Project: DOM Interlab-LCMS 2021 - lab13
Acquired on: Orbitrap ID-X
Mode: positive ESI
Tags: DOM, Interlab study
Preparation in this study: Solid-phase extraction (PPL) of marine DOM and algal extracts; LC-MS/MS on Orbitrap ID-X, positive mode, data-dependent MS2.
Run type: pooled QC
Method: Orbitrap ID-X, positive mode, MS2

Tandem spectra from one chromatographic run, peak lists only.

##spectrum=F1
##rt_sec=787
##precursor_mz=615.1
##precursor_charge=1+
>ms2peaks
89.1: 100%
133.2: 97%
415.7: 96%
615.1: 44%
177.3: 31%
416.7: 21%
130.2: 10%
221.4: 7%
87.1: 6%
134.2: 6%
371.6: 6%
327.5: 4%
90.2: 4%
283.5: 4%
173.5: 4%
598.1: 3%
131.2: 3%
178.3: 3%
175.3: 2%
239.4: 2%
599.1: 1%

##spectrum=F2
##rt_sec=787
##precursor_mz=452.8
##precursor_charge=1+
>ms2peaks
239.4: 100%
89.1: 60%
133.2: 41%
253.4: 10%
177.3: 8%
240.4: 8%
103.1: 7%
453.0: 7%
173.5: 7%
155.2: 6%
163.3: 5%
145.3: 5%
151.2: 5%
317.5: 5%
435.8: 4%
207.3: 4%
195.3: 3%
197.4: 3%
235.4: 3%
452.8: 3%
436.8: 1%
89.1: 1%
407.7: 1%
117.9: 1%
263.9: 1%

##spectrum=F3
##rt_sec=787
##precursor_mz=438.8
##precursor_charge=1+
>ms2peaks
239.4: 100%
89.1: 64%
133.2: 52%
421.8: 22%
177.3: 9%
240.4: 7%
71.2: 6%
195.3: 6%
151.2: 6%
422.8: 5%
85.2: 5%
130.2: 3%
134.2: 2%
87.1: 2%
90.2: 2%
438.8: 1%
107.2: 1%

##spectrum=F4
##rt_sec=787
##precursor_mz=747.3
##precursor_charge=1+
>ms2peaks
89.1: 100%
133.2: 91%
547.9: 65%
747.3: 58%
177.3: 31%
548.9: 21%
87.1: 13%
130.2: 11%
173.5: 8%
221.4: 8%
131.2: 6%
134.2: 5%
327.5: 4%
117.2: 4%
90.2: 4%
503.8: 3%
283.5: 3%
175.3: 3%
730.3: 3%
309.5: 3%
178.3: 3%
83.0: 2%
731.3: 2%
548.9: 1%
459.7: 1%
415.7: 1%
243.1: 1%
83.0: 1%

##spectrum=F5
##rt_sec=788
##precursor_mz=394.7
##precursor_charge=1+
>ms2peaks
195.3: 100%
89.1: 57%
133.2: 32%
377.7: 24%
71.2: 10%
196.3: 8%
177.3: 8%
85.2: 6%
378.7: 6%
151.2: 6%
107.2: 5%
130.2: 2%
73.1: 2%
349.6: 2%
90.2: 2%
134.2: 2%
173.5: 1%
87.1: 1%
227.4: 1%
394.7: 1%

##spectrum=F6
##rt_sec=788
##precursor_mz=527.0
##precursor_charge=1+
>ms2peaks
327.5: 100%
89.1: 71%
133.2: 71%
328.5: 21%
177.3: 19%
527.0: 16%
130.2: 6%
509.9: 6%
134.2: 5%
283.5: 5%
239.4: 4%
510.9: 4%
221.4: 3%
90.2: 3%
173.5: 2%
87.1: 2%
195.3: 2%
178.3: 2%
71.2: 1%

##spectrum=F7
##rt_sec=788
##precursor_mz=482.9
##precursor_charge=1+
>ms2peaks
283.5: 100%
89.1: 79%
133.2: 57%
177.3: 19%
284.5: 14%
465.8: 12%
482.9: 7%
195.3: 5%
239.4: 5%
466.8: 5%
71.2: 4%
134.2: 4%
85.2: 3%
90.2: 3%
130.2: 3%
87.1: 2%
173.5: 2%
151.2: 2%
221.4: 2%

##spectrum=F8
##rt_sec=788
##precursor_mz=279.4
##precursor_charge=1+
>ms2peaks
279.4: 100%
219.3: 34%
201.2: 12%
279.5: 2%
279.5: 1%
149.2: 1%
168.2: 1%
220.3: 1%
146.8: 1%
146.9: 1%
130.1: 1%
146.8: 1%

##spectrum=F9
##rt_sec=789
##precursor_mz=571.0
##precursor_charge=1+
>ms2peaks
371.6: 100%
89.1: 73%
133.2: 66%
571.0: 28%
372.6: 23%
177.3: 21%
130.2: 7%
327.5: 5%
283.5: 4%
134.2: 4%
90.2: 3%
554.0: 3%
221.4: 3%
87.1: 3%
178.3: 2%
173.5: 2%
239.4: 2%
131.2: 2%
555.0: 1%

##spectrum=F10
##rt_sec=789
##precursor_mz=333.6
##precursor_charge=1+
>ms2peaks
89.1: 100%
151.2: 62%
71.2: 47%
85.2: 30%
133.2: 22%
173.5: 17%
107.2: 6%
251.3: 4%
173.5: 4%
333.5: 4%
130.2: 4%
333.6: 3%
73.1: 3%
152.3: 3%
166.1: 3%
99.2: 3%
293.4: 2%
114.5: 2%
69.1: 2%
318.3: 2%

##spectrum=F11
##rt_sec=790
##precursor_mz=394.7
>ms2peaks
195.3: 100%
89.1: 53%
133.2: 31%
377.7: 17%
71.2: 9%
196.3: 7%
177.3: 7%
151.2: 6%
130.2: 6%
85.2: 6%
349.6: 5%
73.1: 4%
107.2: 4%
378.7: 4%
173.5: 2%
90.2: 2%
394.7: 1%
87.1: 1%
134.2: 1%

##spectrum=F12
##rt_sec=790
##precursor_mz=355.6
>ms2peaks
355.6: 100%
173.5: 22%
355.8: 8%
299.5: 4%
150.7: 3%
301.0: 3%
82.2: 3%
355.6: 3%
309.2: 3%
291.1: 3%
193.2: 3%
77.6: 3%
310.2: 3%
90.5: 3%
166.6: 3%
219.3: 3%
136.8: 3%
73.1: 3%
155.2: 2%
100.9: 2%
77.2: 2%
79.2: 2%
88.2: 2%

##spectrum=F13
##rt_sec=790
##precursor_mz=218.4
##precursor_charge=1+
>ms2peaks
218.4: 100%
177.1: 14%
88.2: 13%
173.5: 10%
200.4: 10%
106.2: 9%
154.1: 6%
70.1: 6%
57.1: 5%
173.5: 5%
102.2: 5%
136.1: 4%
71.2: 3%
195.2: 2%
218.2: 2%
120.7: 2%
61.0: 2%
194.2: 2%
169.6: 2%
152.8: 2%
194.3: 2%
183.4: 2%
72.2: 2%
94.1: 2%
62.0: 2%

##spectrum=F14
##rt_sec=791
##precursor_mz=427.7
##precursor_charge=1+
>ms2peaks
427.7: 100%
173.5: 16%
315.4: 8%
309.6: 7%
101.2: 6%
301.4: 6%
193.9: 6%
71.2: 6%
89.1: 6%
421.8: 5%
267.9: 5%
212.7: 5%
90.3: 5%
67.2: 5%
127.2: 5%
143.5: 4%
66.4: 4%

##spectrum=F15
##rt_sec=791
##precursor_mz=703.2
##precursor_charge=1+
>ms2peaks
89.1: 100%
133.2: 91%
503.8: 64%
703.2: 52%
177.3: 28%
504.8: 20%
87.1: 10%
130.2: 9%
221.4: 6%
173.5: 6%
134.2: 5%
131.2: 5%
283.5: 4%
90.2: 4%
459.7: 4%
686.2: 4%
175.3: 3%
415.7: 3%
327.5: 3%
178.3: 3%
309.5: 2%
117.2: 2%
687.2: 2%
703.4: 1%

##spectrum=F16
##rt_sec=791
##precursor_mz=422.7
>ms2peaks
127.2: 100%
195.3: 72%
149.2: 58%
113.2: 56%
89.1: 48%
71.2: 41%
109.2: 35%
133.2: 33%
211.4: 19%
173.5: 18%
87.1: 15%
255.5: 14%
239.4: 13%
151.2: 13%
146.9: 12%
85.2: 11%
240.4: 11%
128.2: 10%
422.8: 10%
270.9: 10%
422.7: 10%
220.1: 9%
377.7: 9%
148.9: 9%
69.9: 8%

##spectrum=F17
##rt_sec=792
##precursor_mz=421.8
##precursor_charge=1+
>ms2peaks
89.1: 100%
239.4: 95%
133.2: 77%
195.3: 24%
127.2: 23%
113.2: 13%
177.3: 13%
151.2: 10%
149.2: 10%
71.2: 10%
240.4: 9%
85.2: 8%
87.1: 7%
109.2: 7%
146.9: 6%
90.2: 5%
172.3: 5%
173.5: 4%
146.8: 4%
235.9: 4%
146.9: 3%
361.3: 3%
122.0: 3%
175.9: 3%
164.0: 3%

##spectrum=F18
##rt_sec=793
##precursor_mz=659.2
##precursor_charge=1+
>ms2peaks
89.1: 100%
133.2: 90%
459.7: 70%
659.2: 49%
177.3: 24%
460.7: 16%
130.2: 9%
87.1: 8%
221.4: 6%
134.2: 5%
415.7: 4%
642.1: 4%
371.6: 4%
90.2: 3%
283.5: 3%
131.2: 3%
265.4: 2%
327.5: 2%
173.5: 2%
178.3: 2%
239.4: 2%
643.1: 1%
459.8: 1%

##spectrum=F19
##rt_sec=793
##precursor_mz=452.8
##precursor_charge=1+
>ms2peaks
239.4: 100%
89.1: 51%
133.2: 39%
240.4: 9%
452.8: 9%
173.5: 8%
177.3: 7%
435.8: 5%
253.4: 5%
317.5: 5%
155.2: 4%
163.3: 4%
195.3: 4%
87.1: 4%
151.2: 4%
103.1: 3%
145.3: 3%
134.2: 3%
207.3: 2%
436.8: 1%
435.7: 1%
155.2: 1%

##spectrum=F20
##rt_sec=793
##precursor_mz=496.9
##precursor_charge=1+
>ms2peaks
283.5: 100%
89.1: 64%
133.2: 48%
177.3: 21%
496.9: 17%
284.5: 14%
479.9: 6%
195.3: 5%
87.1: 5%
239.4: 5%
297.4: 4%
197.4: 3%
90.2: 3%
173.5: 3%
130.2: 3%
71.2: 2%
480.9: 2%
146.8: 2%
146.8: 2%
496.9: 2%
131.2: 2%
103.1: 2%
89.8: 2%
106.0: 2%
497.1: 2%
146.9: 1%
457.0: 1%
147.8: 1%

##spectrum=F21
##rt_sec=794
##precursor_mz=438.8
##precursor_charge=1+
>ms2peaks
239.4: 100%
89.1: 44%
133.2: 38%
240.4: 8%
177.3: 7%
151.2: 4%
130.2: 4%
195.3: 4%
421.8: 3%
134.2: 2%
90.2: 1%

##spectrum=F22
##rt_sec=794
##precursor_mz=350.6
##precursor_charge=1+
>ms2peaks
151.2: 100%
89.1: 67%
73.1: 18%
133.2: 13%
71.2: 12%
85.2: 8%
152.3: 4%
130.2: 4%
305.6: 3%
107.2: 3%
333.6: 3%
333.6: 2%
90.2: 1%
179.3: 1%
99.2: 1%

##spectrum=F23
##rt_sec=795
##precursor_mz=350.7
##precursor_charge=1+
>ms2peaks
151.2: 100%
89.1: 65%
133.2: 11%
73.1: 10%
71.2: 8%
85.2: 6%
152.3: 6%
130.2: 4%
107.2: 3%
305.6: 2%
90.2: 2%
333.6: 2%
173.5: 1%
173.5: 1%

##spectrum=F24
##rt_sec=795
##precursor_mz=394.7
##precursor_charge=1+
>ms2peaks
195.3: 100%
89.1: 44%
133.2: 28%
196.3: 8%
177.3: 7%
151.2: 5%
130.2: 5%
107.2: 4%
377.7: 2%
90.2: 2%
134.2: 1%
71.2: 1%

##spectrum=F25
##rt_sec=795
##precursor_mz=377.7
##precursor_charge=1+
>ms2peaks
195.3: 100%
89.1: 89%
133.2: 47%
151.2: 13%
130.2: 11%
177.3: 8%
196.3: 7%
107.2: 5%
173.5: 5%
71.2: 4%
90.2: 3%
134.2: 2%
85.2: 2%
129.2: 1%

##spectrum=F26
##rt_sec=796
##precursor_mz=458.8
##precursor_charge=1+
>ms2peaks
308.6: 100%
309.6: 18%
458.8: 12%
194.3: 5%
173.5: 2%

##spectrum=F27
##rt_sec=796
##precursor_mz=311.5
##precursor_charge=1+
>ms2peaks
161.3: 100%
311.5: 90%
135.2: 58%
177.2: 11%
270.5: 6%
162.3: 5%
203.3: 5%
255.4: 3%
311.5: 3%
146.9: 3%
173.5: 3%
136.2: 2%
105.1: 2%
147.2: 2%
109.2: 2%
209.3: 2%
146.8: 2%
77.1: 2%
146.9: 2%
311.6: 2%
270.6: 1%
279.7: 1%
162.0: 1%
311.6: 1%
219.0: 1%
89.1: 1%
136.3: 1%
305.9: 1%

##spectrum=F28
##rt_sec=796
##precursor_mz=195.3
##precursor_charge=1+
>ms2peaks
89.1: 100%
173.5: 49%
133.2: 29%
173.5: 16%
195.3: 13%
130.2: 12%
195.3: 7%
136.2: 5%
154.3: 5%
151.2: 5%
107.2: 4%
177.3: 4%
114.1: 4%
138.2: 4%
108.5: 3%
133.3: 3%
68.2: 3%
89.3: 3%
135.9: 3%
106.0: 3%

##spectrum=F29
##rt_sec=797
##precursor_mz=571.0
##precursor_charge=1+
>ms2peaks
371.6: 100%
133.2: 91%
89.1: 90%
571.0: 30%
177.3: 29%
372.6: 23%
130.2: 10%
134.2: 6%
283.5: 6%
554.0: 6%
221.4: 5%
87.1: 5%
327.5: 4%
90.2: 4%
173.5: 3%
239.4: 3%
178.3: 2%
555.0: 2%
173.5: 2%
239.3: 1%

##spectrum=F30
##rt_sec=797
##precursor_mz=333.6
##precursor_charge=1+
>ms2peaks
89.1: 100%
151.2: 77%
133.2: 14%
71.2: 13%
173.5: 12%
85.2: 10%
107.2: 7%
130.2: 6%
152.3: 5%
293.3: 4%
90.2: 3%
59.1: 3%
251.3: 2%
248.1: 2%
179.3: 2%
120.0: 2%
105.8: 2%
78.0: 2%
73.1: 2%
106.0: 2%
166.1: 2%
333.7: 2%
129.0: 2%
80.5: 2%

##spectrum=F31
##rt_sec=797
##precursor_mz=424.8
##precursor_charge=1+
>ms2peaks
239.4: 100%
89.1: 63%
133.2: 49%
407.7: 13%
195.3: 8%
177.3: 8%
240.4: 8%
151.2: 4%
424.6: 3%
85.2: 3%
408.7: 3%
90.2: 2%
71.2: 2%
130.2: 2%
134.2: 2%
101.2: 2%
87.1: 1%
146.8: 1%
221.4: 1%
424.8: 1%

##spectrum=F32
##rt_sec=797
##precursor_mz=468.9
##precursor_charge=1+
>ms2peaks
283.5: 100%
89.1: 73%
133.2: 58%
177.3: 18%
284.5: 12%
451.8: 11%
239.4: 8%
130.2: 7%
173.5: 7%
468.9: 6%
195.3: 5%
134.2: 4%
90.2: 3%
452.8: 3%
468.9: 3%
87.1: 2%
71.2: 2%
173.5: 2%
151.2: 1%
221.4: 1%

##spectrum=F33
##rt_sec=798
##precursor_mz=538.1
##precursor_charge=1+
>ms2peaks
282.6: 100%
299.6: 35%
281.6: 32%
538.1: 27%
283.6: 22%
300.6: 8%
173.5: 1%
327.5: 1%
538.1: 1%

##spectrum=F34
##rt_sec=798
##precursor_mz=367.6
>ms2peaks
367.6: 100%
173.5: 26%
101.2: 17%
327.4: 16%
352.6: 16%
337.5: 9%
173.5: 7%
160.3: 6%
304.3: 6%
89.1: 5%
117.2: 5%
110.9: 5%
101.1: 5%
343.5: 5%
157.2: 5%
144.5: 5%
73.9: 5%
229.4: 5%
154.3: 5%
99.6: 5%
269.0: 5%
79.1: 5%
213.9: 5%
272.5: 5%
80.0: 4%

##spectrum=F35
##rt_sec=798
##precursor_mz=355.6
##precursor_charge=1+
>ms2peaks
310.6: 100%
338.7: 89%
173.5: 37%
321.6: 26%
252.1: 24%
146.8: 23%
79.9: 19%
83.2: 19%
114.2: 19%
81.2: 18%
68.6: 18%
146.9: 18%
123.9: 18%
275.2: 18%
146.9: 18%
311.6: 18%
95.2: 17%
293.2: 17%
71.2: 16%
339.7: 16%
273.5: 16%
204.5: 15%
61.5: 15%
132.5: 15%
269.2: 14%
110.0: 14%

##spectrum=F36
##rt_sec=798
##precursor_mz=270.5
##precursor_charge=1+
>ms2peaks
270.5: 100%
173.5: 49%
158.3: 47%
173.5: 27%
57.1: 12%
230.5: 8%
270.6: 8%
71.2: 5%
253.4: 5%
225.3: 5%
70.4: 4%
88.0: 3%
133.6: 3%
58.1: 3%
68.4: 3%
183.3: 3%
151.4: 3%
137.8: 3%
197.2: 3%

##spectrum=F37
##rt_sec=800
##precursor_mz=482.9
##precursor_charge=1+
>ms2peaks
283.5: 100%
89.1: 52%
133.2: 48%
177.3: 14%
284.5: 11%
465.8: 8%
482.9: 7%
130.2: 6%
195.3: 4%
239.4: 4%
466.8: 2%
134.2: 2%
90.2: 2%
173.5: 2%

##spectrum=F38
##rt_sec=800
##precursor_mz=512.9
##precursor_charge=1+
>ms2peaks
327.5: 100%
89.1: 88%
133.2: 77%
177.3: 19%
328.5: 18%
512.9: 15%
239.4: 7%
495.9: 7%
283.5: 7%
173.5: 6%
134.2: 5%
130.2: 5%
90.2: 4%
178.3: 4%
496.9: 4%
195.3: 4%
87.1: 3%
173.5: 3%
71.2: 3%
482.0: 2%
133.9: 2%
301.8: 2%
374.4: 2%
368.9: 1%
110.9: 1%
217.1: 1%

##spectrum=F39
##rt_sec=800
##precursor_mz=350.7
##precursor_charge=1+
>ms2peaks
151.2: 100%
89.1: 63%
133.2: 12%
71.2: 7%
333.6: 6%
85.2: 5%
152.3: 4%
107.2: 4%
130.2: 3%
90.2: 2%
334.6: 1%

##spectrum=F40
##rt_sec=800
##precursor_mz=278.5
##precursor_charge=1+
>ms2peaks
278.5: 100%
166.3: 69%
151.2: 28%
219.3: 9%
173.5: 2%
167.3: 1%

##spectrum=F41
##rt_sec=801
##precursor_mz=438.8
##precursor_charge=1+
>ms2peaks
239.4: 100%
240.4: 83%
89.1: 69%
133.2: 51%
134.2: 19%
90.2: 14%
422.8: 10%
177.3: 9%
241.4: 8%
151.2: 6%
195.3: 5%
178.3: 4%
196.3: 3%
130.2: 2%
152.3: 1%
107.2: 1%
71.2: 1%
423.8: 1%

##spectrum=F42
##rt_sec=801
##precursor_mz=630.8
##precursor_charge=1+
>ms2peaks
355.4: 100%
299.4: 44%
631.0: 43%
356.4: 36%
223.3: 29%
371.5: 23%
429.5: 18%
285.3: 16%
89.1: 13%
173.5: 12%
225.3: 12%
297.4: 12%
373.5: 10%
114.2: 9%
359.4: 8%
133.2: 8%
173.5: 8%
372.5: 6%
177.3: 6%
430.5: 6%
297.6: 5%
145.6: 5%
482.7: 5%
159.8: 5%
244.6: 5%
96.8: 4%
449.1: 4%
97.6: 4%

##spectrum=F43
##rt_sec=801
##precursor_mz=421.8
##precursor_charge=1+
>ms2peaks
89.1: 100%
239.4: 83%
133.2: 78%
195.3: 36%
127.2: 24%
173.5: 15%
130.2: 11%
177.3: 11%
151.2: 11%
240.4: 8%
71.2: 7%
255.5: 7%
87.1: 6%
113.2: 5%
377.7: 4%
149.2: 4%
107.2: 4%
171.3: 4%
102.1: 3%
375.3: 2%
212.0: 2%
284.1: 2%
73.1: 2%
191.0: 2%

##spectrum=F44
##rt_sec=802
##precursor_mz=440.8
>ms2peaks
89.1: 100%
241.4: 91%
240.4: 86%
133.2: 61%
239.4: 58%
134.2: 22%
90.2: 21%
423.8: 12%
135.2: 12%
177.3: 11%
423.8: 11%
91.2: 10%
195.3: 6%
283.5: 6%
242.4: 6%
85.2: 6%
130.2: 5%
151.2: 5%
440.8: 4%
146.8: 4%
146.9: 3%
342.8: 3%
394.8: 3%
440.8: 2%

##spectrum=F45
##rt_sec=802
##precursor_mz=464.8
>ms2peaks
171.3: 100%
173.5: 16%
173.5: 15%
89.1: 11%
172.3: 9%
383.6: 7%
133.2: 7%
283.5: 7%
385.7: 4%
191.5: 4%
296.9: 3%
337.6: 3%
79.7: 3%
148.8: 3%
191.0: 3%
84.5: 3%
288.3: 3%
161.7: 3%
198.3: 3%
87.6: 3%

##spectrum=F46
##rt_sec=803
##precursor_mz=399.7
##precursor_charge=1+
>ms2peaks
399.7: 100%
173.5: 13%
173.5: 9%
149.2: 2%
399.7: 2%
197.8: 1%
159.2: 1%
78.1: 1%
287.2: 1%
194.2: 1%

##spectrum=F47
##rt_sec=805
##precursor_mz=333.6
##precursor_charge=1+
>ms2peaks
71.2: 100%
85.2: 86%
89.1: 61%
59.1: 49%
151.2: 34%
173.5: 20%
133.2: 7%
117.2: 6%
130.2: 4%
83.2: 4%
173.5: 4%
86.2: 3%
99.2: 3%
107.2: 3%
141.3: 2%
257.5: 2%
333.7: 2%
243.8: 2%
161.0: 2%
216.8: 2%

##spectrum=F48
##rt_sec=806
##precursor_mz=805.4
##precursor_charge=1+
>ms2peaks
173.5: 100%
133.2: 98%
89.1: 81%
591.9: 69%
805.4: 48%
592.9: 38%
177.3: 30%
660.9: 10%
227.9: 10%
409.5: 10%
87.1: 10%
282.5: 10%
502.0: 9%
694.1: 9%
205.0: 9%
379.0: 8%
483.4: 8%
130.2: 8%
208.2: 8%
218.4: 8%
409.6: 8%
269.2: 7%
324.4: 7%
123.9: 7%
168.2: 6%
132.6: 6%
128.5: 5%
122.3: 5%

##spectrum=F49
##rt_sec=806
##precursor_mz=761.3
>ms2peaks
133.2: 100%
547.9: 88%
761.3: 87%
89.1: 80%
177.3: 35%
548.9: 34%
300.4: 11%
299.4: 11%
87.1: 10%
221.4: 9%
134.2: 9%
353.6: 7%
283.5: 7%
761.6: 6%
130.2: 6%
361.4: 5%
173.5: 5%
221.3: 5%
359.4: 5%
146.9: 5%
301.4: 5%
239.3: 4%
355.4: 4%
175.3: 4%
505.6: 4%
383.3: 4%
225.3: 4%
358.9: 4%

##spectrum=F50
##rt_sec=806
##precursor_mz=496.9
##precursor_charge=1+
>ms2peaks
283.5: 100%
89.1: 58%
133.2: 49%
177.3: 15%
284.5: 12%
173.5: 8%
496.9: 6%
130.2: 5%
73.1: 4%
479.9: 4%
239.4: 4%
195.3: 3%
496.9: 3%
71.2: 3%
134.2: 3%
451.8: 3%
480.9: 3%
90.2: 3%
87.1: 2%
85.2: 2%
178.3: 2%
197.4: 2%
493.0: 1%

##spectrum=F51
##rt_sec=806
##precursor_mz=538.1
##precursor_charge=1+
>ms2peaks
282.6: 100%
281.6: 36%
538.1: 36%
299.6: 35%
283.6: 20%
300.6: 8%
173.5: 1%
520.0: 1%
173.5: 1%
